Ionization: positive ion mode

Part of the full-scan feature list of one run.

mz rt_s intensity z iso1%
473.574 153 1.1e4 3 72
839.873 153 6.4e3 2 76
404.196 153 6.1e3 3 105
471.220 153 1.6e4 2 41
560.588 153 1.0e4 - -
130.158 153 6.6e3 - -
355.683 153 5.9e3 - -
327.200 153 3.2e4 1 14
344.227 153 2.0e4 - -
346.448 153 6.9e3 - -
500.194 154 3.0e4 2 49
333.799 154 2.8e4 3 52
538.220 154 1.8e4 2 50
510.244 154 8.5e3 - -
427.702 154 6.6e3 - -
961.429 154 6.4e3 1 48
359.150 154 3.1e4 3 53
381.675 154 2.7e4 - -
577.719 154 1.1e4 1 35
570.261 154 1.0e4 - -
385.480 154 9.8e3 3 62
371.800 154 7.4e3 - -
530.236 154 7.4e3 2 53
353.148 154 6.2e3 - -
558.748 154 2.9e4 2 59
390.808 154 2.8e4 3 50
548.000 154 2.4e4 - -
372.833 154 1.8e4 3 72
586.207 154 9.5e3 - -
379.165 154 7.3e3 - -
403.456 154 6.6e3 - -
617.173 154 5.8e3 - -
388.606 155 2.7e4 2 36
340.819 155 1.7e4 3 46
474.243 155 6.6e3 2 50
407.578 155 6.0e3 - -
403.195 155 8.2e3 - -
160.043 155 7.5e3 - -
474.495 155 5.9e3 - -
308.492 155 5.8e3 - -
602.251 155 3.8e4 2 58
246.170 155 2.4e4 - -
459.991 155 2.4e4 2 53
460.238 155 2.2e4 - -
594.268 155 1.8e4 - -
414.486 155 1.8e4 3 62
375.216 155 1.6e4 2 37
301.630 155 1.4e4 - -
612.981 155 1.3e4 3 103
309.650 155 8.6e3 - -
469.726 155 7.9e3 - -
301.885 155 7.5e3 - -
386.731 155 6.6e3 - -
409.162 155 6.5e3 - -
462.233 155 6.2e3 - -
427.135 155 5.9e3 3 54
461.267 156 2.3e4 2 45
396.515 156 1.2e4 - -
471.598 156 8.3e3 3 74
317.474 156 6.2e3 - -
828.096 156 4.6e4 - -
709.795 156 4.3e4 - -
827.920 156 3.7e4 3 123
828.425 156 3.0e4 - -
710.367 156 3.0e4 - -
621.446 156 1.9e4 - -
621.323 156 1.8e4 - -
709.650 156 1.6e4 1 46
621.570 156 1.2e4 - -
993.703 156 1.1e4 - -
828.756 156 1.1e4 - -
993.503 156 1.1e4 - -
834.420 156 9.0e3 3 86
993.304 156 8.5e3 - -
993.905 156 8.0e3 - -
834.245 156 6.6e3 3 134
627.282 156 6.0e3 2 79
710.223 156 4.6e4 - -
710.509 156 1.5e4 - -
671.777 156 1.4e4 2 62
827.756 156 1.2e4 - -
460.837 156 9.8e3 - -
207.149 156 6.7e3 - -
715.359 156 6.6e3 - -
663.790 156 6.5e3 2 61
448.191 157 4.4e4 3 68
573.756 157 2.4e4 1 19
395.491 157 1.3e4 3 59
516.290 157 7.1e3 - -
774.393 157 6.7e3 - -
592.729 157 6.1e3 2 60
406.677 157 6.0e3 - -
403.890 157 4.7e4 3 67
609.277 157 2.5e4 2 64
608.808 157 2.2e4 - -
397.886 157 1.6e4 3 92
445.245 157 1.4e4 3 64
312.660 157 8.0e3 - -
667.363 157 6.8e3 2 68
419.506 157 6.8e3 - -
239.966 157 6.2e3 - -
608.308 157 3.8e4 2 58
586.333 157 3.3e4 2 59
597.322 157 1.8e4 2 64
416.544 157 1.8e4 - -
416.874 157 1.2e4 3 91
481.596 157 9.3e3 - -
327.524 157 8.7e3 3 47
525.810 157 6.9e3 2 73
637.784 157 6.8e3 2 87
481.924 157 6.3e3 - -
338.158 157 5.9e3 - -
405.728 157 5.7e3 - -
476.270 158 2.6e4 2 55
594.311 158 1.2e4 2 77
396.546 158 9.2e3 - -
634.312 158 9.1e3 3 100
396.875 158 8.1e3 - -
272.936 158 7.0e3 - -
647.794 158 7.0e3 - -
515.253 158 6.3e3 3 76
500.597 158 2.3e4 3 85
475.991 158 1.1e4 2 64
634.323 158 1.0e4 - -
733.845 158 6.6e3 - -
363.459 158 4.0e4 - -
246.170 158 1.8e4 - -
736.389 158 1.6e4 2 83
431.697 158 1.0e4 - -
744.373 158 9.8e3 2 78
755.363 158 8.4e3 2 94
747.378 158 8.3e3 2 90
496.588 158 7.8e3 3 73
390.804 159 1.4e4 - -
390.604 159 1.2e4 - -
758.369 159 1.1e4 2 92
431.951 159 9.3e3 - -
575.595 159 9.1e3 - -
843.412 159 8.3e3 2 83
494.776 159 8.0e3 2 50
488.004 159 7.5e3 2 68
432.212 159 6.1e3 - -
325.676 159 5.7e3 - -
391.004 159 9.1e3 - -
538.943 159 1.8e4 3 86
599.286 159 9.4e3 2 69
174.053 159 8.8e3 - -
399.861 159 8.2e3 - -
325.206 159 7.4e3 3 63
413.945 159 6.6e3 - -
393.208 160 4.7e4 - -
388.253 160 3.4e4 1 19
371.228 160 2.0e4 - -
160.042 160 1.7e4 - -
519.763 160 1.5e4 2 59
372.097 160 1.1e4 1 20
106.064 160 1.1e4 - -
192.048 160 7.2e3 - -
333.092 160 7.0e3 - -
519.252 160 1.0e4 3 68
509.238 160 1.7e4 2 54
667.096 160 1.7e4 2 45
353.652 160 1.4e4 - -
666.843 160 1.4e4 2 93
706.291 160 1.4e4 2 70
352.478 160 8.4e3 3 66
471.200 161 2.9e4 3 75
544.752 161 1.3e4 - -
353.900 161 8.9e3 - -
698.307 161 7.0e3 2 82
426.934 161 2.1e4 1 12
474.256 161 1.2e4 2 44
573.266 161 7.6e3 2 63
561.592 161 6.4e3 3 75
376.154 161 5.7e3 3 66
418.202 161 3.0e4 - -
833.889 161 2.7e4 2 88
413.712 161 2.5e4 - -
426.939 161 2.5e4 2 40
413.454 161 2.4e4 - -
550.940 161 2.1e4 3 95
568.914 161 2.1e4 3 89
427.188 161 2.1e4 2 27
628.836 161 2.0e4 2 61
409.724 161 1.9e4 2 39
413.961 161 1.7e4 - -
825.907 161 1.5e4 2 82
728.895 161 1.4e4 2 88
852.859 161 1.2e4 2 83
531.606 161 1.2e4 3 92
486.265 161 1.1e4 3 77
270.464 161 1.1e4 - -
563.586 161 9.4e3 3 91
422.945 161 8.6e3 2 61
414.204 161 8.0e3 - -
844.874 161 7.6e3 2 95
863.852 161 7.6e3 2 84
581.561 161 7.1e3 3 90
450.889 161 6.8e3 3 76
387.220 161 5.8e3 2 51
617.361 161 3.6e4 1 28
578.310 161 2.0e4 2 63
891.461 161 1.3e4 1 38
246.167 161 1.1e4 - -
386.213 161 9.6e3 2 44
639.996 161 9.4e3 3 110
480.253 161 8.5e3 2 52
328.156 161 8.2e3 1 24
423.193 161 6.2e3 - -
615.345 162 1.9e4 - -
552.276 162 1.5e4 2 45
147.091 162 1.3e4 - -
327.150 162 9.9e3 - -
659.308 162 8.5e3 1 37
637.327 162 7.6e3 - -
215.125 162 7.3e3 - -
480.504 162 6.5e3 - -
575.301 162 6.4e3 3 75
374.510 162 5.8e3 - -
373.840 162 2.9e4 - -
777.884 162 2.8e4 2 61
374.179 162 2.0e4 - -
560.260 162 1.8e4 2 54
777.635 162 1.8e4 2 132
758.974 162 1.7e4 - -
759.175 162 1.5e4 - -
758.771 162 1.3e4 - -
759.370 162 8.8e3 - -
288.193 162 6.5e3 - -
541.524 162 6.5e3 - -
393.758 162 6.2e3 2 45
758.570 162 6.0e3 - -
787.365 162 5.8e3 2 74
607.841 162 1.2e4 2 49
607.339 162 8.2e3 - -
379.485 162 6.3e3 3 51
549.749 163 9.2e3 2 56
573.307 163 4.7e4 2 53
511.508 163 3.2e4 2 67
465.922 163 2.4e4 3 72
698.375 163 2.2e4 2 71
478.571 163 1.2e4 3 72
632.827 163 9.9e3 2 72
486.588 163 6.3e3 - -
365.186 163 6.0e3 - -
210.128 163 4.6e4 1 11
511.758 163 3.7e4 - -
516.308 163 2.2e4 2 50
681.673 163 2.0e4 3 110
491.929 163 1.1e4 3 92
512.258 163 8.5e3 - -
521.243 163 7.8e3 2 35
524.610 164 3.3e4 3 84
428.186 164 2.2e4 3 58
641.771 164 1.2e4 2 69
633.790 164 7.3e3 - -
537.259 164 6.7e3 - -
786.411 164 6.3e3 2 102
403.447 164 6.2e3 - -
321.641 164 5.8e3 - -
591.809 164 4.5e4 2 57
407.525 164 1.9e4 3 54
491.936 164 1.4e4 3 75
585.265 164 1.2e4 2 61
610.782 164 7.4e3 - -
321.392 164 6.8e3 - -
413.885 164 4.7e4 3 64
620.318 164 1.7e4 2 60
490.776 164 1.2e4 2 54
460.212 164 1.1e4 3 65
488.682 164 1.0e4 - -
426.532 164 9.9e3 3 63
948.459 164 8.9e3 2 86
370.869 164 7.7e3 - -
701.835 164 6.7e3 2 50
670.843 165 1.7e4 2 70
503.385 165 1.5e4 1 28
448.903 165 1.4e4 3 71
400.585 165 1.1e4 3 70
252.198 165 9.0e3 - -
538.530 165 6.1e3 2 88
874.410 165 5.8e3 - -
366.532 165 1.4e4 - -
415.252 165 1.2e4 - -
300.198 165 6.2e3 - -
437.237 165 4.3e4 1 19
378.513 165 2.0e4 3 57
599.387 165 1.1e4 - -
405.726 165 1.0e4 2 41
524.201 165 9.3e3 - -
567.272 165 8.5e3 2 56
349.802 165 8.0e3 3 56
433.280 165 7.3e3 - -
556.294 165 6.7e3 3 95
538.781 165 6.6e3 - -
359.862 165 6.0e3 - -
263.138 166 2.9e4 - -
384.871 166 1.8e4 3 69
418.553 166 1.5e4 3 62
526.068 166 1.2e4 - -
576.802 166 9.9e3 2 65
627.325 166 6.9e3 - -
343.537 166 6.1e3 3 62
536.804 166 2.1e4 2 54
525.866 166 1.5e4 - -
525.667 166 9.6e3 - -
343.130 166 9.2e3 - -
657.081 166 9.0e3 2 49
657.328 166 7.3e3 - -
582.288 166 6.2e3 - -
456.485 166 6.1e3 - -
277.802 166 2.2e4 3 44
511.296 166 1.8e4 2 51
425.714 166 1.4e4 2 49
680.359 166 1.3e4 1 36
593.326 166 9.0e3 1 37
397.431 166 8.8e3 - -
378.219 166 7.8e3 2 49
375.659 166 7.2e3 - -
507.939 166 6.4e3 3 90
416.198 167 2.8e4 2 47
356.684 167 2.4e4 2 32
793.440 167 2.4e4 1 41
544.628 167 1.5e4 3 85
443.429 167 8.3e3 - -
456.234 167 7.7e3 - -
663.883 167 1.3e4 2 71
106.087 167 9.5e3 - -
443.829 167 7.2e3 - -
442.927 167 3.0e4 3 77
706.396 167 1.8e4 - -
657.834 167 1.8e4 2 67
590.293 167 1.2e4 3 72
455.577 167 7.1e3 3 75
451.544 167 6.1e3 3 63
372.676 167 1.5e4 - -
597.308 167 1.0e4 - -
597.055 167 7.0e3 2 91
347.175 168 3.4e4 3 45
520.260 168 2.0e4 2 52
447.595 168 1.2e4 3 69
512.273 168 9.6e3 - -
539.237 168 7.3e3 2 50
462.256 168 3.0e4 1 18
250.605 168 8.7e3 - -
670.892 168 6.2e3 1 27
530.757 168 4.4e4 2 62
549.730 168 7.3e3 - -
313.172 168 7.1e3 2 33
371.159 169 1.8e4 - -
703.364 169 1.6e4 1 34
406.675 169 1.4e4 2 42
386.712 169 8.9e3 2 27
590.957 169 8.3e3 3 91
772.418 169 4.0e4 1 29
771.421 169 3.0e4 - -
433.982 169 2.5e4 2 50
434.234 169 2.4e4 - -
405.191 169 1.4e4 - -
469.259 169 1.1e4 - -
429.730 169 1.0e4 2 39
406.188 169 9.3e3 - -
270.464 169 9.2e3 - -
443.469 169 7.6e3 - -
620.787 169 7.5e3 2 78
866.950 169 7.0e3 - -
630.340 169 6.3e3 - -
429.981 169 6.0e3 - -
439.165 169 1.2e4 1 22
561.329 169 9.6e3 1 36
577.332 169 8.4e3 - -
643.834 169 7.0e3 2 58
747.913 170 2.8e4 2 90
424.162 170 1.7e4 2 47
809.363 170 1.1e4 1 39
347.124 170 7.7e3 - -
511.594 170 1.7e4 3 80
682.360 170 1.6e4 2 65
670.322 170 1.1e4 2 71
383.947 170 1.0e4 2 41
384.196 170 9.0e3 - -
705.428 170 8.2e3 - -
459.276 170 7.3e3 - -
552.958 170 6.9e3 3 93
766.882 170 6.3e3 - -
646.847 170 6.1e3 2 78
353.218 170 5.7e3 2 48
476.305 170 3.8e4 1 18
481.261 170 2.8e4 1 20
459.676 170 6.6e3 - -
880.399 170 5.8e3 1 59
235.181 171 1.5e4 1 20
451.995 171 6.7e3 - -
451.741 171 6.0e3 - -
165.048 171 5.9e3 - -
400.181 171 8.9e3 - -
541.750 172 1.2e4 - -
566.915 172 6.1e3 3 80
425.437 172 6.0e3 - -
554.264 172 3.7e4 3 90
